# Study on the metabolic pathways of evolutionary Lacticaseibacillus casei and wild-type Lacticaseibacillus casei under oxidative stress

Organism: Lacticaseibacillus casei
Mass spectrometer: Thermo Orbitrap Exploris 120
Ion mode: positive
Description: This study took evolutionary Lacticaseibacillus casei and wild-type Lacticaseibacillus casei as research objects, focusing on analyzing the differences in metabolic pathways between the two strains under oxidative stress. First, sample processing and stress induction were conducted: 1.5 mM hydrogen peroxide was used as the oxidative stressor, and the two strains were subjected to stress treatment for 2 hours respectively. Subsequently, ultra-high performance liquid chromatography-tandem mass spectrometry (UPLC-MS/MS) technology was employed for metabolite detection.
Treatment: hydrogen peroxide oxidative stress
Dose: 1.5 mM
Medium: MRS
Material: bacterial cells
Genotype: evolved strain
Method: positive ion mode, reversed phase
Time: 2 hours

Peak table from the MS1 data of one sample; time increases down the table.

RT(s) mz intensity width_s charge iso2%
184 837.4127 2.4e6 4 - -
184 253.1420 1.9e6 3 - -
185 501.2674 5.9e6 3 1 -
185 339.6641 3.8e6 3 - -
185 294.1450 3.8e6 2 - -
185 543.2769 3.5e6 4 - -
185 542.7732 2.9e6 2 - -
185 546.7513 2.4e6 2 2 -
185 373.2446 2.2e6 2 - -
185 419.2104 2.1e6 5 - -
185 588.3019 2.1e6 2 - -
185 381.6928 2.0e6 3 2 -
185 367.1500 1.5e7 3 1 -
185 280.1293 1.1e7 2 1 -
185 346.1976 7.9e6 2 - -
185 519.2414 5.5e6 4 1 -
185 515.2464 4.9e6 3 1 -
185 490.2282 4.4e6 2 2 -
185 730.3370 3.3e6 3 2 -
185 399.2364 2.9e6 2 - -
185 845.3822 2.6e6 2 2 -
185 774.6977 2.3e6 3 3 -
185 635.8053 1.2e7 2 2 -
185 485.3589 8.3e6 2 1 -
185 585.7827 8.2e6 2 2 -
185 411.7272 4.2e6 2 2 -
185 808.3966 4.1e6 3 2 -
185 560.9263 4.0e6 2 3 -
185 625.2941 2.8e6 2 2 -
185 390.6981 2.5e6 2 - -
185 402.2352 2.0e6 3 - -
185 84.9288 2.0e6 2 - -
185 373.6955 2.0e6 3 - -
185 745.8471 4.4e6 2 2 -
185 855.3858 3.1e6 3 1 -
185 731.3224 3.0e6 2 - -
185 678.3211 2.9e6 3 1 -
185 432.2398 2.7e6 2 - -
185 854.3963 2.7e6 3 2 -
185 309.8226 2.6e6 5 - -
185 320.1820 2.5e6 2 - -
185 780.3907 2.2e6 2 1 -
185 324.1557 2.1e6 2 - -
185 786.7100 2.1e6 3 - -
185 630.3095 2.0e6 4 - -
186 180.1363 1.3e7 4 2 -
186 696.6596 4.7e6 3 3 -
186 377.2037 3.1e6 2 - -
186 661.3297 3.1e6 2 2 -
186 622.2829 2.9e6 2 1 -
186 207.6210 2.6e6 2 - -
186 323.6739 2.2e6 2 - -
186 903.3886 2.1e6 2 2 -
186 506.9087 1.3e7 2 3 -
186 951.4546 6.2e6 2 2 -
186 759.8598 5.9e6 2 2 -
186 718.8556 5.6e6 3 - -
186 753.8208 4.7e6 2 2 -
186 570.2688 3.3e6 2 2 -
186 310.1404 2.5e6 3 - -
186 466.2521 2.2e6 1 - -
186 726.3804 2.0e6 2 - -
186 770.3584 2.0e6 3 2 -
186 660.3196 1.9e6 3 - -
186 659.3360 1.9e6 2 - -
186 768.3778 9.5e6 2 2 -
186 261.1309 9.2e6 2 - -
186 588.9645 8.4e6 3 3 -
186 419.2325 7.0e6 2 2 -
186 288.1918 5.4e6 3 - -
186 338.1710 3.7e6 2 - -
186 444.5619 3.6e6 3 - -
186 497.7095 3.1e6 3 2 -
186 334.1401 2.9e6 2 - -
186 324.1454 2.7e6 2 - -
186 550.7835 2.3e6 2 - -
186 741.8474 2.3e6 3 2 -
186 404.6773 2.1e6 2 - -
186 369.2133 2.0e6 2 - -
186 720.3682 1.9e6 2 - -
187 348.1767 8.0e6 4 - -
187 278.6581 7.6e6 2 2 -
187 467.2965 5.5e6 2 1 -
187 440.7544 4.9e6 3 2 -
187 276.1499 4.6e6 3 2 -
187 558.2900 3.7e6 8 - -
187 846.9153 2.9e6 3 2 -
187 634.6382 2.8e6 3 3 -
187 421.2064 2.6e6 2 2 -
187 184.6182 2.6e6 4 - -
187 360.2129 2.4e6 2 - -
187 503.2462 4.8e6 2 1 -
187 851.3877 3.3e6 2 2 -
187 293.1839 3.0e6 2 - -
187 559.2707 2.4e6 4 - -
187 332.2180 2.2e6 3 - -
187 667.3436 2.0e6 3 - -
187 260.1605 1.5e7 2 1 -
187 270.1924 5.5e6 2 - -
187 719.3561 5.4e6 3 2 -
187 313.6608 5.0e6 3 2 -
187 626.3164 4.7e6 3 1 -
187 828.3713 3.4e6 3 1 -
187 711.2609 3.1e6 2 - -
187 682.8080 2.8e6 2 2 -
187 739.3706 2.7e6 3 2 -
187 346.2227 2.6e6 2 - -
187 444.8960 2.1e6 4 3 -
187 444.2222 8.7e6 2 2 -
187 584.2679 6.6e6 3 1 -
187 384.7722 6.1e6 2 2 -
187 657.3269 5.4e6 3 2 -
187 613.3314 5.0e6 2 1 -
187 194.1393 4.8e6 4 - -
187 203.1391 4.5e6 2 - -
187 261.1444 4.3e6 2 - -
187 439.2246 4.2e6 3 2 -
187 302.2074 4.2e6 2 - -
187 674.3162 4.0e6 2 3 -
187 642.3098 3.6e6 2 1 -
188 744.3531 9.1e6 2 1 -
188 391.2078 5.0e6 11 - -
188 834.3956 2.7e6 2 3 -
188 447.2273 2.5e6 3 - -
188 240.6540 2.0e6 3 - -
188 867.9007 2.0e6 4 2 -
188 376.1870 9.4e6 3 1 -
188 215.6548 7.5e6 2 2 -
188 795.7072 5.3e6 2 3 -
188 512.2828 4.7e6 2 2 -
188 316.1865 3.9e6 2 - -
188 669.3568 3.5e6 2 1 -
188 396.1765 3.4e6 2 - -
188 373.2082 3.3e6 3 - -
188 260.1968 3.2e6 2 - -
188 298.1861 3.0e6 2 - -
188 116.0706 3.0e6 10 - -
188 253.1283 2.8e6 2 - -
188 703.6555 2.7e6 2 3 -
188 465.7357 2.4e6 2 2 -
188 405.1977 2.0e6 2 - -
188 304.1867 7.8e6 2 1 -
188 332.1817 7.1e6 4 - -
188 295.1652 6.1e6 2 - -
188 927.7825 4.9e6 2 3 -
188 244.6572 4.1e6 4 2 -
188 512.2409 2.5e6 3 3 -
188 374.2284 2.4e6 2 - -
188 777.8657 2.1e6 2 2 -
189 146.0601 1.5e7 2 - -
189 433.2085 1.1e7 1 1 -
189 290.1710 6.2e6 2 - -
189 710.8619 5.3e6 3 2 -
189 485.2498 4.5e6 2 - -
189 457.2181 2.7e6 2 - -
189 189.0681 2.4e6 1 - -
189 159.0916 2.3e6 2 - -
189 130.0654 2.2e6 2 - -
189 458.2244 2.2e6 4 - -
189 567.2883 2.0e6 3 - -
189 322.1762 1.0e7 2 1 -
189 206.0945 6.6e6 2 - -
189 528.2783 6.5e6 2 1 -
189 171.1128 3.6e6 2 - -
189 409.1868 3.6e6 1 - -
189 506.2973 3.1e6 3 - -
189 648.8145 2.8e6 2 2 -
189 336.1554 2.8e6 4 - -
189 684.2724 2.7e6 2 - -
189 170.0600 2.4e6 2 - -
189 144.0808 2.4e6 2 - -
189 658.8120 2.2e6 2 2 -
189 556.7456 2.1e6 2 - -
189 521.2765 2.0e6 3 2 -
189 755.3573 1.3e7 3 1 14
189 945.4375 6.2e6 2 2 -
189 677.3263 6.0e6 2 2 -
189 616.2944 5.9e6 2 1 -
189 316.1967 5.6e6 4 - -
189 251.6653 5.0e6 2 - -
189 375.2235 4.2e6 2 - -
189 344.2280 4.1e6 4 - -
189 294.1448 3.9e6 2 - -
189 366.2004 3.5e6 2 - -
189 746.8556 2.4e6 3 2 -
189 634.3004 2.2e6 1 - -
189 334.1974 2.2e6 2 - -
189 380.1819 2.0e6 2 - -
189 378.1820 1.4e7 3 2 -
189 343.1977 1.3e7 2 1 -
189 237.1233 5.3e6 2 - -
189 253.1183 4.6e6 2 - -
189 776.7001 3.2e6 3 3 -
189 463.7123 2.5e6 3 - -
189 569.2888 2.2e6 4 - -
189 428.1582 2.1e6 1 - -
189 523.2053 2.1e6 1 - -
190 428.2502 1.1e7 3 1 -
190 532.2566 5.3e6 2 2 -
190 201.0451 5.0e6 2 - -
190 674.8005 4.8e6 2 2 -
190 420.2402 3.9e6 2 2 -
190 314.2074 3.3e6 2 - -
190 267.1339 3.0e6 2 - -
190 765.3678 2.8e6 3 1 -
190 482.1964 2.2e6 1 - -
190 292.6554 2.0e6 2 - -
190 584.3041 1.5e7 2 1 -
190 540.7935 1.1e7 2 2 -
190 411.2351 7.0e6 2 2 -
190 480.1994 6.6e6 2 - -
190 208.6468 5.1e6 2 - -
190 607.2971 3.8e6 2 2 -
190 794.3792 3.2e6 3 2 -
190 942.9114 3.0e6 1 2 -
190 967.4858 2.9e6 2 1 -
190 939.9262 2.8e6 3 1 -
190 472.2771 2.8e6 2 - -
190 662.8181 2.2e6 4 2 -
190 614.3144 2.0e6 5 - -
190 594.2443 1.1e7 2 1 -
190 384.7721 1.0e7 2 2 -
190 484.2460 9.1e6 2 2 -
190 546.7701 8.0e6 4 2 -
190 498.2431 5.2e6 3 - -
190 390.1872 5.0e6 2 - -
190 591.2746 4.9e6 3 2 -
190 514.2813 4.1e6 3 2 -
190 459.2449 3.6e6 2 - -
190 258.6606 3.5e6 3 - -
190 461.2609 2.6e6 2 - -
190 697.3389 2.5e6 3 - -
190 408.1781 2.5e6 1 - -
190 671.3335 2.4e6 4 - -
190 759.3673 2.3e6 4 - -
190 213.1233 2.2e6 2 - -
190 293.1911 2.2e6 2 - -
190 836.3881 2.0e6 2 - -
190 671.8271 2.0e6 1 - -
191 814.8819 5.1e6 2 2 -
191 318.2025 3.5e6 2 - -
191 209.1384 3.3e6 2 - -
191 737.3409 2.8e6 3 2 -
191 699.3300 2.5e6 2 - -
191 453.2338 2.4e6 3 - -
191 826.3902 2.3e6 3 - -
191 578.2909 2.2e6 2 - -
191 388.2190 2.2e6 2 - -
191 426.2165 2.1e6 3 2 -
191 592.2729 1.2e7 2 1 -
191 599.2986 7.0e6 2 2 -
191 265.1960 5.0e6 3 2 -
191 846.7459 4.3e6 2 3 -
191 782.3733 3.6e6 2 2 -
191 229.6578 2.6e6 3 - -
191 940.4269 2.4e6 3 2 -
191 548.2759 2.3e6 2 - -
191 442.2142 2.1e6 3 3 -
191 809.4175 1.9e6 1 - -
191 346.1974 8.2e6 2 1 -
191 262.1187 6.9e6 2 - -
191 486.2561 6.7e6 2 1 -
191 691.3290 6.2e6 3 2 -
191 790.3763 4.9e6 3 3 -
191 280.1293 4.7e6 2 - -
191 346.2336 4.4e6 2 - -
191 405.2115 4.1e6 2 - -
191 786.3633 3.5e6 4 1 -
191 362.1923 2.8e6 2 - -
191 712.3639 2.4e6 3 - -
191 417.7089 2.3e6 3 - -
191 464.7458 2.2e6 2 - -
191 429.2346 5.1e6 2 - -
191 471.2565 4.7e6 3 - -
191 368.1453 4.6e6 2 - -
191 504.2295 4.2e6 2 - -
191 201.1234 3.9e6 2 - -
191 674.3518 3.3e6 3 2 -
191 310.1398 2.8e6 3 - -
191 624.3378 2.8e6 2 - -
191 713.3457 2.7e6 2 1 -
191 831.3827 2.6e6 2 1 -
191 447.2766 2.5e6 2 2 -
191 586.3194 2.2e6 2 - -
191 331.1974 2.1e6 2 - -
191 541.5972 1.9e6 3 3 -
192 298.5201 6.3e6 2 3 -
192 293.1133 6.2e6 2 - -
192 357.1769 5.8e6 2 - -
192 490.7382 5.1e6 2 2 -
192 558.2765 3.8e6 3 1 -
192 362.7593 3.3e6 2 2 -
192 667.3107 2.8e6 3 2 -
192 401.2395 2.2e6 2 - -
192 282.1343 2.2e6 4 - -
192 371.1931 2.0e6 2 - -
192 242.1750 1.2e7 2 3 -
192 451.2190 9.0e6 2 1 -
192 264.1448 8.3e6 2 2 -
192 261.1445 8.2e6 2 1 -
192 625.7990 4.2e6 3 2 -
192 295.1653 3.0e6 2 - -
192 634.2829 2.6e6 3 1 -
192 393.2241 2.5e6 3 - -
192 673.3152 2.3e6 4 - -
192 229.1260 2.0e6 2 - -
192 403.2549 2.0e6 2 - -
192 263.6842 1.2e7 2 2 -
192 690.3259 1.2e7 2 2 -
192 378.2027 9.5e6 3 1 -
192 882.4695 9.2e6 2 1 -
192 263.9351 9.0e6 3 - -
192 351.2434 7.3e6 3 3 -
192 589.2871 4.6e6 3 2 -
192 242.1500 4.1e6 2 - -
192 478.2697 3.6e6 2 2 -
192 576.3038 3.6e6 3 2 -
192 197.1285 3.4e6 3 - -
192 323.1704 3.2e6 2 - -
192 629.3275 2.6e6 3 - -
192 649.3244 2.6e6 2 2 -
192 295.1289 2.2e6 2 - -
192 600.3016 2.2e6 4 - -
192 289.1440 2.1e6 2 - -
192 361.6727 1.9e6 2 - -
192 334.7298 1.9e6 4 - -
192 800.3877 1.3e7 2 3 -
192 685.3522 1.1e7 3 1 -
192 657.2733 5.1e6 2 - -
192 424.2015 4.8e6 2 2 -
192 518.2605 4.7e6 2 2 -
192 661.8146 4.0e6 2 2 -
192 440.2508 3.6e6 2 - -
192 606.2620 3.3e6 2 1 -
192 324.1555 3.2e6 3 - -
192 343.1793 3.2e6 2 - -
192 630.3083 3.0e6 2 1 -
192 243.6858 2.7e6 2 - -
192 389.2397 2.5e6 4 - -
192 475.2405 2.3e6 3 - -
192 557.2928 2.0e6 4 - -
192 670.8364 1.9e6 4 - -
193 532.7729 9.6e6 2 2 -
193 472.2406 6.2e6 2 1 -
193 573.2839 2.8e6 3 2 -
193 887.9169 2.6e6 2 2 -
193 788.3792 2.4e6 2 - -
193 618.2983 2.4e6 2 2 -
193 523.7534 2.3e6 4 2 -
193 770.6975 2.3e6 1 3 -
193 260.1606 2.0e6 2 - -
193 823.0806 1.9e6 2 3 -
193 529.2619 1.9e6 6 - -
193 440.2142 6.0e6 2 - -
193 399.2603 5.3e6 2 1 -
193 276.1344 4.6e6 2 - -
193 252.9285 3.5e6 2 - -
193 611.3264 3.5e6 3 - -
193 603.3167 2.6e6 2 - -
193 302.1608 2.3e6 2 - -
193 479.2508 2.0e6 1 - -
193 914.4545 1.9e6 2 3 -
193 526.2564 1.9e6 2 2 -
193 231.1703 1.4e7 2 1 -
193 281.1133 1.3e7 2 1 -
193 610.3238 1.2e7 3 2 -
193 345.2134 6.1e6 2 - -
193 271.5259 6.0e6 2 3 -
193 203.1390 5.4e6 2 - -
193 374.2286 4.9e6 2 - -
193 662.8415 4.7e6 2 2 -
193 252.6777 4.7e6 2 2 -
193 720.8340 4.5e6 3 2 -
193 631.7919 4.1e6 3 2 -
193 336.5679 3.8e6 2 3 -
193 485.2721 2.9e6 3 - -
193 146.0601 2.7e6 2 - -
193 454.2664 2.7e6 2 - -
193 590.3121 2.5e6 3 2 -
193 406.7852 2.4e6 2 - -
193 583.2781 2.4e6 3 2 -
193 785.0436 2.2e6 2 3 -
193 233.1497 2.0e6 3 - -
194 458.2612 1.3e7 2 1 -
194 328.1743 6.5e6 3 2 -
194 272.1787 5.8e6 2 - -
194 429.2708 3.0e6 3 - -
194 598.2885 2.6e6 3 2 -
194 358.1611 2.1e6 2 - -
194 314.2076 1.9e6 2 - -
194 293.1911 8.0e6 2 - -
194 552.2637 6.2e6 2 2 -
194 235.1078 5.0e6 2 - -
194 483.7357 4.8e6 3 - -
194 859.4055 4.1e6 3 2 -
194 456.2455 3.8e6 5 - -
194 340.1923 3.6e6 2 2 -
194 316.2231 3.2e6 2 - -
194 302.2073 3.1e6 4 - -
194 476.2346 2.4e6 2 - -
